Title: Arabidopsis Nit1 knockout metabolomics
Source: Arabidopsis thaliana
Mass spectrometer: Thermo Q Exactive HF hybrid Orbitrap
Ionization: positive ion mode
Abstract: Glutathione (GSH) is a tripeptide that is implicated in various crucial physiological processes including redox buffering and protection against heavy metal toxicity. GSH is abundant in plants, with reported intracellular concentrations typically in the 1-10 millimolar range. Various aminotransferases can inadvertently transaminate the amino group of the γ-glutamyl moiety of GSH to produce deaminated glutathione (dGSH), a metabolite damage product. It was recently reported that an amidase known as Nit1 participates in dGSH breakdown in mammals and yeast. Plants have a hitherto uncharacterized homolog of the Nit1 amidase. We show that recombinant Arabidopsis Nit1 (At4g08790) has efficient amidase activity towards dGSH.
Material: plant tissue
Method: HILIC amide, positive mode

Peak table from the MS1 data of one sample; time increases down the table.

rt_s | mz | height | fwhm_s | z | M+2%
4 | 116.071 | 9.7e5 | 3 | - | -
5 | 106.050 | 7.8e5 | 4 | - | -
6 | 84.045 | 8.3e5 | 5 | - | -
6 | 163.133 | 2.3e6 | 5 | - | -
7 | 122.097 | 8.5e5 | 4 | - | -
9 | 106.050 | 9.6e5 | 2 | - | -
9 | 146.064 | 5.3e6 | 2 | - | -
9 | 116.071 | 9.1e5 | 5 | - | -
10 | 61.040 | 1.5e6 | 3 | - | -
10 | 118.065 | 1.8e6 | 2 | - | -
11 | 122.097 | 9.0e5 | 4 | - | -
12 | 146.064 | 5.2e6 | 3 | - | -
12 | 106.050 | 8.4e5 | 4 | - | -
13 | 118.065 | 2.0e6 | 7 | - | -
14 | 84.045 | 8.9e5 | 4 | - | -
14 | 214.099 | 7.2e5 | 4 | - | -
14 | 146.064 | 5.1e6 | 4 | - | -
14 | 130.159 | 1.7e6 | 13 | - | -
14 | 122.097 | 9.0e5 | 4 | - | -
15 | 61.040 | 1.3e6 | 3 | - | -
16 | 106.050 | 8.2e5 | 4 | - | -
17 | 84.045 | 8.4e5 | 3 | - | -
17 | 114.091 | 6.9e5 | 5 | - | -
17 | 158.027 | 4.1e6 | 3 | - | -
17 | 74.097 | 7.5e5 | 8 | - | -
17 | 84.045 | 7.1e5 | 1 | - | -
17 | 106.050 | 7.6e5 | 2 | 1 | -
18 | 88.076 | 4.1e6 | 3 | - | -
19 | 118.065 | 1.8e6 | 10 | - | -
19 | 84.045 | 8.1e5 | 2 | - | -
20 | 146.064 | 5.0e6 | 3 | - | -
22 | 163.133 | 2.3e6 | 16 | - | -
22 | 114.091 | 6.4e5 | 3 | - | -
23 | 84.045 | 7.9e5 | 3 | - | -
24 | 146.064 | 5.2e6 | 5 | - | -
24 | 116.071 | 9.6e5 | 17 | - | -
24 | 106.050 | 7.9e5 | 2 | - | -
26 | 114.091 | 5.7e5 | 2 | - | -
27 | 88.076 | 4.2e6 | 7 | - | -
27 | 118.065 | 1.9e6 | 6 | - | -
27 | 106.050 | 7.2e5 | 3 | - | -
28 | 84.045 | 8.6e5 | 1 | - | -
28 | 61.040 | 1.5e6 | 8 | - | -
28 | 84.045 | 8.2e5 | 2 | - | -
29 | 106.050 | 9.4e5 | 4 | - | -
29 | 116.071 | 9.1e5 | 6 | - | -
30 | 61.040 | 1.6e6 | 3 | - | -
30 | 146.064 | 5.4e6 | 7 | - | -
31 | 74.097 | 7.1e5 | 13 | - | -
33 | 88.076 | 4.5e6 | 7 | - | -
33 | 144.982 | 3.2e6 | 40 | - | -
33 | 163.133 | 2.5e6 | 9 | - | -
33 | 118.065 | 1.9e6 | 6 | - | -
33 | 84.045 | 1.1e6 | 5 | - | -
33 | 122.097 | 1.1e6 | 10 | - | -
33 | 210.110 | 9.4e5 | 46 | 1 | -
33 | 114.092 | 7.2e5 | 7 | - | -
33 | 166.098 | 6.1e5 | 26 | - | -
33 | 124.087 | 5.6e5 | 28 | - | -
33 | 130.159 | 2.0e6 | 25 | - | -
33 | 92.037 | 1.0e6 | 4 | - | -
33 | 106.050 | 9.8e5 | 3 | - | -
35 | 158.027 | 4.6e6 | 19 | - | -
35 | 232.120 | 1.0e6 | 31 | - | -
36 | 163.133 | 2.2e6 | 4 | - | -
36 | 118.065 | 1.7e6 | 1 | - | -
36 | 61.040 | 1.6e6 | 5 | - | -
36 | 146.064 | 5.5e6 | 4 | - | -
36 | 88.076 | 4.1e6 | 2 | - | -
36 | 92.037 | 1.4e6 | 2 | 1 | -
36 | 106.050 | 1.0e6 | 4 | - | -
38 | 146.064 | 5.0e6 | 2 | - | -
38 | 92.037 | 1.5e6 | 2 | - | -
39 | 118.065 | 1.9e6 | 3 | - | -
41 | 74.097 | 6.9e5 | 11 | - | -
41 | 61.040 | 1.5e6 | 12 | - | -
41 | 122.097 | 8.5e5 | 3 | - | -
42 | 92.037 | 1.0e6 | 3 | - | -
42 | 114.092 | 6.4e5 | 7 | - | -
43 | 106.050 | 9.3e5 | 5 | 1 | -
45 | 122.097 | 8.4e5 | 5 | - | -
45 | 84.044 | 8.3e5 | 2 | - | -
47 | 146.064 | 4.7e6 | 5 | - | -
47 | 106.050 | 8.5e5 | 3 | - | -
47 | 122.097 | 8.1e5 | 3 | - | -
48 | 135.017 | 9.4e5 | 2 | - | -
48 | 368.983 | 6.3e5 | 2 | - | -
48 | 370.980 | 6.3e5 | 2 | - | -
48 | 163.133 | 2.3e6 | 11 | - | -
49 | 158.027 | 4.8e6 | 10 | - | -
49 | 88.076 | 4.3e6 | 14 | - | -
49 | 124.087 | 6.3e5 | 11 | - | -
50 | 146.064 | 5.2e6 | 3 | - | -
50 | 92.037 | 1.3e6 | 2 | - | -
50 | 116.071 | 1.0e6 | 10 | - | -
50 | 106.050 | 9.0e5 | 9 | - | -
50 | 114.091 | 7.0e5 | 5 | - | -
50 | 210.110 | 5.9e5 | 3 | - | -
50 | 125.071 | 5.6e5 | 60 | - | -
50 | 61.040 | 1.5e6 | 4 | - | -
50 | 226.084 | 5.6e5 | 2 | - | -
51 | 163.133 | 2.4e6 | 2 | - | -
52 | 610.185 | 1.2e6 | 3 | 1 | 41
52 | 708.513 | 5.8e5 | 3 | 1 | 13
52 | 608.525 | 1.3e6 | 2 | 1 | -
52 | 462.147 | 7.7e5 | 2 | 1 | 28
52 | 610.541 | 6.6e5 | 2 | 1 | -
52 | 871.574 | 6.4e5 | 2 | 1 | -
53 | 146.064 | 4.1e6 | 3 | - | -
53 | 518.369 | 1.6e6 | 2 | 1 | -
53 | 391.285 | 1.0e6 | 2 | 1 | -
53 | 371.316 | 7.6e5 | 2 | - | -
53 | 419.316 | 5.5e5 | 2 | - | -
53 | 359.280 | 4.0e6 | 2 | 1 | -
53 | 163.133 | 2.0e6 | 2 | - | -
53 | 61.040 | 9.6e5 | 12 | - | -
53 | 397.236 | 5.9e5 | 2 | - | -
53 | 149.023 | 5.9e5 | 1 | - | -
54 | 155.070 | 1.1e6 | 2 | - | -
54 | 369.225 | 1.1e6 | 2 | - | -
54 | 149.024 | 3.0e6 | 1 | 1 | -
54 | 385.199 | 2.2e6 | 2 | 1 | 6
54 | 607.292 | 2.1e6 | 2 | 1 | 9
54 | 229.180 | 1.4e6 | 2 | - | -
54 | 231.159 | 1.3e6 | 2 | 1 | -
54 | 248.053 | 1.2e6 | 2 | - | -
54 | 205.086 | 9.0e5 | 2 | - | -
54 | 259.191 | 7.2e5 | 2 | 1 | -
54 | 313.144 | 6.9e5 | 2 | - | -
54 | 269.248 | 6.7e5 | 2 | - | -
55 | 227.201 | 1.4e6 | 2 | - | -
55 | 186.131 | 7.3e5 | 2 | - | -
55 | 246.207 | 5.7e5 | 2 | - | -
55 | 267.172 | 7.5e5 | 2 | - | -
56 | 230.175 | 1.2e6 | 2 | - | -
56 | 246.170 | 6.8e5 | 2 | - | -
56 | 253.180 | 6.6e5 | 2 | - | -
57 | 236.113 | 4.7e6 | 2 | - | -
57 | 159.065 | 1.2e6 | 2 | - | -
57 | 277.128 | 9.6e5 | 2 | - | -
57 | 181.122 | 9.6e5 | 3 | - | -
57 | 254.212 | 9.0e5 | 2 | - | -
57 | 195.138 | 7.4e5 | 3 | - | -
57 | 213.149 | 6.5e5 | 2 | - | -
57 | 187.127 | 5.0e6 | 2 | - | -
57 | 208.170 | 3.7e6 | 2 | 1 | -
57 | 209.154 | 2.6e6 | 2 | 1 | -
57 | 424.283 | 2.5e6 | 2 | 1 | -
57 | 364.115 | 1.9e6 | 2 | 1 | -
57 | 318.110 | 1.4e6 | 2 | - | -
57 | 209.178 | 1.3e6 | 2 | - | -
57 | 191.143 | 1.2e6 | 2 | 1 | -
57 | 408.309 | 1.2e6 | 2 | 1 | -
57 | 173.133 | 9.5e5 | 2 | - | -
57 | 431.385 | 9.0e5 | 2 | - | -
57 | 348.120 | 8.1e5 | 3 | 1 | -
57 | 218.121 | 8.0e5 | 2 | - | -
57 | 227.128 | 7.6e5 | 2 | - | -
57 | 195.102 | 6.9e5 | 2 | - | -
57 | 227.055 | 5.8e5 | 2 | - | -
57 | 183.993 | 5.7e5 | 2 | - | -
57 | 158.154 | 4.5e6 | 2 | 1 | -
57 | 169.123 | 4.4e6 | 2 | 1 | -
57 | 247.227 | 1.2e6 | 2 | - | -
57 | 264.254 | 8.0e5 | 2 | - | -
57 | 216.160 | 5.7e5 | 3 | - | -
58 | 354.337 | 1.9e6 | 2 | 1 | -
58 | 176.071 | 1.7e6 | 2 | - | -
58 | 220.097 | 1.6e6 | 2 | - | -
58 | 239.128 | 1.6e6 | 2 | 1 | -
58 | 160.076 | 1.4e6 | 6 | 1 | -
58 | 192.139 | 1.3e6 | 2 | - | -
58 | 291.102 | 1.1e6 | 2 | - | -
58 | 202.144 | 1.0e6 | 2 | - | -
58 | 167.107 | 8.6e5 | 4 | - | -
58 | 153.091 | 7.4e5 | 4 | - | -
58 | 185.118 | 7.3e5 | 3 | - | -
58 | 198.149 | 6.3e5 | 2 | - | -
58 | 171.102 | 6.3e5 | 4 | - | -
58 | 183.102 | 6.0e5 | 3 | - | -
58 | 332.280 | 3.6e6 | 2 | 1 | -
58 | 217.107 | 2.8e6 | 2 | 1 | -
58 | 191.180 | 1.6e6 | 2 | - | -
58 | 92.037 | 1.3e6 | 4 | - | -
58 | 234.134 | 1.3e6 | 2 | - | -
58 | 163.076 | 1.1e6 | 2 | - | -
58 | 242.139 | 7.9e5 | 3 | - | -
58 | 306.192 | 7.3e5 | 2 | - | -
58 | 172.133 | 7.2e5 | 3 | - | -
58 | 256.155 | 6.9e5 | 4 | 1 | -
58 | 135.117 | 6.8e5 | 2 | - | -
59 | 179.064 | 1.3e6 | 2 | - | -
59 | 169.086 | 6.6e5 | 3 | - | -
59 | 205.097 | 6.3e5 | 2 | - | -
59 | 183.078 | 5.6e5 | 2 | - | -
59 | 376.306 | 1.4e6 | 2 | 1 | -
59 | 130.065 | 1.4e6 | 3 | 1 | -
60 | 153.128 | 2.1e6 | 2 | - | -
60 | 73.065 | 1.9e6 | 1 | 1 | -
60 | 422.375 | 1.3e6 | 2 | 1 | -
